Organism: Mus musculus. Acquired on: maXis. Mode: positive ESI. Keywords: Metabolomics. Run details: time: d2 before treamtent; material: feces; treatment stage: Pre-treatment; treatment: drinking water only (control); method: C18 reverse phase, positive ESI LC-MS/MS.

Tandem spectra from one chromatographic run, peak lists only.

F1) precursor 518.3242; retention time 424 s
119.0872/7%
134.1072/9%
177.1641/8%
185.1233/8%
189.1153/7%
301.1423/16%
321.1960/9%
341.2468/9%
362.8534/9%
376.2023/10%
515.3097/12%
515.3549/18%
516.7788/8%
518.3233/100%

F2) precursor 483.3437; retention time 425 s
125.0702/5%
131.0858/4%
262.1564/4%
289.1353/5%
297.6869/5%
306.0104/4%
307.1556/7%
343.3044/6%
377.9194/4%
389.2177/4%
437.0924/4%
447.2501/4%
481.3265/16%
483.3441/100%

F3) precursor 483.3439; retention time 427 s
81.0693/4%
93.0697/6%
112.0968/5%
248.2071/4%
285.1112/6%
301.1404/5%
311.1752/5%
329.1761/5%
347.1606/5%
357.8651/5%
371.2080/5%
389.2224/6%
481.3254/10%
483.3441/100%

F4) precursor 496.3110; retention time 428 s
104.1054/8%
117.0546/8%
155.0097/10%
203.1165/8%
252.1438/8%
277.1385/7%
339.2198/13%
346.8085/7%
357.2229/16%
425.2333/10%
428.2928/10%
467.8080/16%
493.2933/10%
496.3106/100%

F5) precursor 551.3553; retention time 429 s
215.0851/2%
301.1398/3%
345.2427/3%
381.1990/2%
409.3490/3%
454.9000/2%
465.2449/3%
495.2791/3%
512.3354/4%
518.3235/6%
518.8174/3%
548.3513/4%
548.8505/2%
551.3539/100%

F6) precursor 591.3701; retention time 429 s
80.0575/5%
117.0889/7%
199.0955/7%
247.2048/5%
291.2325/5%
301.1419/5%
313.2108/6%
335.1356/5%
555.3585/63%
555.8593/20%
555.9351/6%
556.3585/8%
589.3768/5%
591.3697/100%

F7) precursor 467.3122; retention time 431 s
149.0979/2%
265.2480/1%
317.2447/10%
318.2495/3%
323.2649/1%
339.2193/8%
340.2231/2%
357.2326/5%
375.2399/2%
393.2101/1%
394.1962/2%
464.3058/3%
465.3026/2%
467.3127/100%

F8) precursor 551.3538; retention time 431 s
97.0996/5%
131.0674/6%
149.0934/8%
323.2594/12%
345.2366/11%
346.2431/7%
357.2393/5%
494.9785/5%
511.8336/6%
512.3365/6%
518.3192/5%
547.8594/6%
548.3411/13%
551.3555/100%

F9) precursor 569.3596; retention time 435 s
108.0860/3%
132.0732/4%
275.1600/3%
293.1719/3%
301.1437/3%
316.2953/3%
353.2022/3%
357.2321/3%
533.3416/5%
533.8457/6%
534.3571/4%
540.3622/8%
540.8655/4%
569.3576/100%

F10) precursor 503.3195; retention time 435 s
87.0690/7%
181.0833/7%
202.0982/6%
230.1180/10%
290.0672/6%
323.2567/9%
339.2166/12%
352.2278/7%
429.2852/8%
467.3091/75%
467.8029/39%
468.3146/13%
468.8239/9%
503.3183/100%

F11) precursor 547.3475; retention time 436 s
102.0608/3%
104.1087/4%
184.0758/4%
263.1425/5%
317.1964/3%
345.2333/3%
346.2455/3%
357.2317/4%
390.8944/3%
511.3415/3%
511.8339/7%
518.3391/6%
545.3461/5%
547.3456/100%

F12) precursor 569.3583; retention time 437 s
81.0711/4%
157.1235/3%
161.0452/3%
175.0931/3%
227.0133/3%
281.1775/3%
303.1410/5%
355.2074/3%
361.1805/3%
488.7713/3%
533.3412/7%
540.3574/5%
540.8752/5%
569.3546/100%

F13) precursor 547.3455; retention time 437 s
87.1005/3%
135.0862/3%
184.0721/3%
249.1643/4%
317.1538/6%
321.2343/5%
343.2195/3%
345.2356/8%
433.2361/3%
511.8292/4%
512.8373/5%
518.8450/5%
545.3608/5%
547.3445/100%

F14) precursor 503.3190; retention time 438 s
187.1524/7%
252.0052/7%
271.1647/7%
292.6971/8%
310.9091/7%
331.1993/7%
382.1166/7%
411.1013/7%
467.3096/59%
467.8073/12%
468.3145/11%
478.8372/7%
501.3354/8%
503.3156/100%

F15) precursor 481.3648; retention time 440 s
110.0750/57%
115.0886/49%
149.1333/70%
161.1335/50%
165.0920/100%
175.1470/47%
201.1637/52%
225.0997/47%
279.7527/70%
289.9723/45%
307.1557/47%
345.2394/84%
346.2729/69%
360.2545/52%

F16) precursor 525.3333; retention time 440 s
85.0661/5%
87.0412/5%
184.0747/6%
252.1219/5%
287.2604/5%
331.1703/6%
347.1860/6%
370.3906/5%
481.3654/11%
482.3719/6%
483.3781/6%
489.8312/5%
496.3322/7%
525.3312/100%

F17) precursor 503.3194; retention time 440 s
100.9872/12%
134.0867/12%
144.0367/12%
221.0892/13%
223.0680/12%
224.0459/13%
290.9006/12%
365.9049/12%
433.1863/13%
467.3112/34%
467.3807/15%
467.8153/23%
501.3517/100%
503.3165/91%

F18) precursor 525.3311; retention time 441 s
93.0736/5%
347.1052/4%
373.1772/5%
373.2240/6%
394.1317/5%
464.9064/5%
481.3601/5%
483.3748/6%
489.3223/5%
496.3254/10%
496.8344/7%
497.3246/7%
505.3065/7%
525.3336/100%

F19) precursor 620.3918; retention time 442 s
230.0439/5%
297.2393/13%
321.2400/100%
322.2408/23%
323.2536/10%
339.2341/5%
346.2688/5%
475.9948/7%
477.9963/6%
540.0025/11%
558.0175/5%
584.3813/24%
584.8824/13%
620.3929/48%

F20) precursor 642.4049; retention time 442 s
321.2369/30%
339.2166/7%
343.2221/96%
344.2234/17%
346.2711/31%
347.2253/8%
355.2115/10%
606.3978/60%
606.8973/41%
607.3972/11%
607.8903/15%
621.4039/7%
639.4073/8%
642.4059/100%

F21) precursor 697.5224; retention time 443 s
157.1024/5%
200.1640/4%
233.0859/5%
343.2183/5%
355.2129/5%
385.2182/5%
428.7335/4%
477.5330/5%
568.8565/5%
611.9063/12%
612.4172/8%
612.9136/10%
695.4739/5%
697.5219/100%

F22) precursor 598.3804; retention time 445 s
101.0771/5%
299.2554/7%
301.1427/11%
311.2559/5%
313.2585/5%
321.2440/8%
562.3701/22%
562.4200/5%
562.8605/14%
563.3763/10%
563.8901/5%
595.3816/8%
596.3692/9%
598.3770/100%

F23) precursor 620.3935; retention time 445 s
321.2386/28%
323.2556/9%
331.9592/13%
393.9755/11%
415.9715/7%
455.9836/11%
477.9920/7%
540.0074/36%
558.0197/18%
584.3797/25%
584.8786/13%
585.4231/7%
617.3759/7%
620.3934/100%

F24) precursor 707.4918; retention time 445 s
108.0865/4%
165.0738/5%
216.1071/4%
321.2203/5%
336.2337/4%
357.7561/4%
460.8689/5%
478.9849/4%
561.7476/4%
587.1752/4%
619.3915/5%
619.8885/5%
687.4204/6%
707.4875/100%

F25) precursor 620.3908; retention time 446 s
321.2398/16%
334.9286/6%
335.1287/6%
373.9640/6%
393.9763/8%
395.9666/6%
411.9783/6%
477.9858/8%
540.0040/29%
541.0135/6%
584.3742/10%
584.8846/8%
591.3857/8%
620.3925/100%

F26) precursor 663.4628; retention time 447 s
175.1384/4%
177.1248/3%
270.1571/3%
284.3229/4%
329.2013/4%
343.2256/4%
375.0149/4%
503.2899/4%
629.4006/4%
629.9037/3%
631.9388/3%
635.4179/4%
661.4518/6%
663.4634/100%

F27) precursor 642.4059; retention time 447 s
139.0511/4%
164.9358/4%
175.1299/8%
322.2768/4%
327.2303/7%
469.3746/4%
526.3450/4%
545.3078/5%
606.4063/5%
613.9014/6%
614.4211/4%
614.9051/5%
635.3382/4%
642.4034/100%

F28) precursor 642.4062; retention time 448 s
89.0802/4%
99.0804/4%
123.1170/4%
214.1420/6%
339.2460/4%
343.2183/5%
365.1221/4%
391.1927/4%
603.6825/4%
606.8972/6%
607.3954/4%
613.4000/6%
613.8958/7%
642.4067/100%

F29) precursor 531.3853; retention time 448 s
154.0786/3%
194.1073/3%
245.0386/3%
287.7222/2%
291.0160/3%
466.9835/3%
487.3267/3%
495.3066/4%
496.3293/25%
496.8290/14%
497.3289/8%
519.3181/3%
525.4930/3%
531.3870/100%

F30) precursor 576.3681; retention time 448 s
87.0430/4%
117.0902/3%
157.1287/3%
233.1737/6%
297.2387/6%
301.1389/9%
317.1536/6%
375.1954/4%
407.2352/3%
540.3611/10%
540.8522/5%
541.3571/4%
547.3676/6%
576.3658/100%

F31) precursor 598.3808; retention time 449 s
96.9999/2%
233.1741/2%
301.1343/2%
313.1936/2%
321.2373/3%
322.2755/2%
361.1812/4%
562.3625/4%
562.8675/3%
569.3740/4%
569.8768/2%
570.3734/3%
596.3895/2%
598.3800/100%

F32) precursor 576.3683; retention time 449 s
87.0449/2%
92.0657/2%
117.0891/5%
136.0831/2%
201.0708/2%
298.2444/2%
301.1406/3%
317.1551/2%
375.2017/2%
462.3086/2%
543.3220/2%
547.3597/3%
547.8729/6%
576.3655/100%

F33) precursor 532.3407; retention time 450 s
132.0733/5%
151.1489/4%
194.1074/4%
207.0484/5%
215.1294/4%
290.1825/5%
327.2354/4%
392.7362/4%
467.3162/4%
496.3290/61%
496.8307/37%
497.3349/15%
497.8335/4%
532.3411/100%

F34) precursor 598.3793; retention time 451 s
90.9778/4%
103.0380/5%
255.1582/4%
301.1375/5%
311.2493/4%
321.2448/3%
361.1788/6%
569.3815/6%
570.3902/3%
593.3608/3%
595.3779/3%
596.3803/7%
596.4597/4%
598.3804/100%

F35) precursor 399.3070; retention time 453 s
111.1183/11%
135.0786/8%
147.0877/8%
154.0639/8%
212.1396/9%
238.1178/8%
267.1664/8%
269.9307/9%
272.1394/12%
310.0826/8%
343.1613/8%
376.8193/8%
387.2636/8%
399.3074/100%

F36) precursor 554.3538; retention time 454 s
54.9238/3%
86.1016/4%
211.0610/4%
308.9251/4%
331.1678/5%
341.3556/3%
390.2191/4%
465.1814/3%
495.3542/4%
519.3640/4%
525.3491/19%
525.8524/11%
526.3562/4%
554.3563/100%

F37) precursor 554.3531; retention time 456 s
117.0892/4%
222.1249/3%
273.1391/3%
292.1873/3%
292.8979/5%
331.1633/5%
389.2136/3%
412.9923/3%
525.3499/9%
525.8571/3%
533.5719/3%
535.3505/3%
551.2932/4%
554.3507/100%

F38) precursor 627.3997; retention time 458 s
151.0511/8%
155.0846/8%
205.2501/8%
329.3100/7%
348.2842/10%
562.3746/8%
591.3896/31%
591.8904/18%
593.3884/7%
598.3802/7%
598.8892/9%
624.3743/12%
625.3882/12%
627.4026/100%

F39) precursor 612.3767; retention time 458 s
103.0716/18%
131.0699/31%
158.9104/20%
279.2336/26%
301.1402/50%
302.1522/20%
335.2529/18%
437.8497/18%
444.2582/17%
552.7006/20%
553.3411/17%
576.3655/51%
576.8765/31%
612.3709/100%

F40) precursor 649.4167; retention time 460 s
117.0917/4%
175.1359/3%
233.1711/3%
322.2433/4%
323.1940/3%
335.2552/5%
347.1691/4%
348.2877/6%
613.4100/3%
620.4079/5%
620.9089/7%
621.3972/3%
647.4375/5%
649.4138/100%

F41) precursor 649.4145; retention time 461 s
103.0373/4%
108.0862/2%
117.0919/4%
233.1735/2%
317.1844/3%
321.2482/2%
323.1936/3%
325.2144/2%
348.2865/3%
610.7966/2%
620.4117/4%
620.9249/4%
621.4160/3%
649.4158/100%

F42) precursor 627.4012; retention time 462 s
103.0369/2%
117.0908/3%
301.1381/4%
331.2209/2%
348.2888/3%
361.1834/2%
419.2304/2%
447.2815/2%
598.3959/4%
598.9059/2%
599.4021/3%
624.3798/2%
625.3785/2%
627.4018/100%

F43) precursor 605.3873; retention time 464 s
117.0939/2%
255.1513/2%
317.1559/4%
321.2337/2%
331.2246/3%
375.1960/3%
376.2082/2%
547.3615/3%
547.6912/2%
554.3764/3%
569.8780/2%
576.3851/6%
576.8879/2%
605.3860/100%

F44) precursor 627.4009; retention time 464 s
117.0897/4%
233.1723/3%
301.1429/2%
362.1806/3%
369.2115/2%
419.2225/3%
447.2934/3%
449.2730/3%
477.2696/2%
549.3083/2%
598.4016/9%
624.3846/3%
624.4176/3%
627.4002/100%

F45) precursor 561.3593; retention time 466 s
132.9841/9%
146.1031/9%
191.1111/10%
230.2478/9%
242.9426/11%
259.1365/9%
382.0467/9%
384.3894/9%
467.2757/9%
525.3481/52%
525.8525/46%
526.3511/22%
558.0213/9%
561.3608/100%

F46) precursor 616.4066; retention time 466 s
301.1397/80%
302.1435/32%
305.2479/20%
307.2278/58%
319.2188/18%
330.2485/24%
331.2244/20%
335.2573/100%
336.2558/46%
477.2700/24%
519.2457/18%
535.2946/20%
613.8770/23%
614.3790/23%

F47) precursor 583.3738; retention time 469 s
115.0775/3%
164.1327/2%
301.1467/4%
302.1414/3%
307.2068/4%
389.2162/4%
447.2587/5%
527.9955/3%
528.0226/2%
554.3692/14%
554.4453/2%
554.8679/8%
555.3708/2%
583.3748/100%

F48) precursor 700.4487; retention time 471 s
87.0445/4%
99.0784/3%
108.0845/8%
112.0464/3%
117.0921/9%
122.0890/4%
131.0692/6%
313.1941/4%
373.2354/5%
507.2657/3%
664.4290/3%
671.4316/5%
672.9423/4%
700.4465/100%

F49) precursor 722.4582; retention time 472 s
108.1044/5%
133.0871/4%
173.1099/4%
175.1337/7%
186.1147/4%
233.1738/6%
301.1369/6%
373.2301/7%
435.2184/6%
651.3705/4%
667.4025/4%
693.4680/8%
693.9584/6%
722.4611/100%

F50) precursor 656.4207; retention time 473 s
117.0889/3%
175.1296/3%
233.1745/3%
378.3325/4%
509.7129/3%
591.1264/3%
596.3822/5%
620.9062/4%
627.4220/9%
627.9125/4%
628.4037/3%
649.0289/3%
653.3634/3%
656.4199/100%

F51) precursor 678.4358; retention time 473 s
99.0798/2%
345.8878/2%
351.2512/4%
389.2648/1%
405.2127/1%
463.2489/2%
551.3426/1%
642.9207/2%
649.4302/3%
649.9373/2%
650.4272/4%
670.3611/2%
676.4866/2%
678.4331/100%

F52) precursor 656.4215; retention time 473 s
117.0915/2%
147.0610/2%
191.0877/2%
303.1364/1%
303.1760/1%
361.1872/4%
378.3294/2%
419.2234/2%
477.2603/1%
596.0624/2%
596.4054/2%
627.4144/3%
627.9186/2%
656.4208/100%

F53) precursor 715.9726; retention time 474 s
87.0425/5%
117.0913/6%
133.0843/7%
173.1023/5%
175.1465/5%
259.2036/5%
351.2545/4%
463.7669/5%
658.2233/4%
678.4435/7%
689.4205/5%
712.4507/6%
712.9394/5%
715.9705/100%

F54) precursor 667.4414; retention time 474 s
103.0361/60%
117.0926/100%
175.1320/75%
191.0945/90%
403.1853/52%
406.2133/59%
463.2527/79%
521.3027/58%
522.2973/80%
579.3366/71%
637.3741/75%
664.4066/64%
664.8975/53%
665.4143/55%

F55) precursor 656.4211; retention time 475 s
108.0860/1%
117.0867/1%
303.1378/1%
331.2183/1%
389.2575/2%
419.2287/2%
477.2660/2%
593.3466/1%
620.3973/1%
627.4213/3%
627.9152/2%
628.4164/1%
651.3973/1%
656.4216/100%

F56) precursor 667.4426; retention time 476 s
97.0820/39%
117.0901/50%
233.1758/50%
252.1596/38%
347.1624/100%
405.2128/59%
449.2749/48%
463.2516/55%
521.2932/41%
579.3377/79%
637.3820/62%
661.4437/39%
664.9037/40%
665.3954/58%

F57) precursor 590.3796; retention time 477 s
155.0644/6%
181.0829/6%
258.1523/9%
349.4269/6%
397.2153/6%
411.3587/7%
532.6708/6%
554.3705/100%
554.4335/15%
554.8776/38%
555.2989/6%
555.3746/13%
555.8710/17%
590.3817/89%

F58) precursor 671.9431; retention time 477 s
117.0588/5%
117.0898/10%
130.0202/5%
133.0816/5%
177.1136/5%
327.2245/7%
343.2203/5%
605.3772/5%
611.0643/5%
634.4037/11%
634.9010/10%
635.4209/5%
670.4147/32%
671.9445/100%

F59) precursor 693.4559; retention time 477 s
117.0926/14%
164.0610/8%
205.1186/8%
313.2033/11%
333.2312/7%
339.2171/11%
541.8356/8%
655.4024/8%
656.4108/36%
656.9224/16%
657.4353/15%
690.4152/14%
691.4841/10%
693.4534/100%

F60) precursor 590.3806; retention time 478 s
87.0468/10%
133.0849/8%
181.0805/8%
215.1466/8%
327.1954/8%
429.2768/11%
532.6754/8%
533.3511/9%
545.8884/8%
554.2621/9%
554.3727/65%
554.8711/49%
555.3784/19%
590.3821/100%
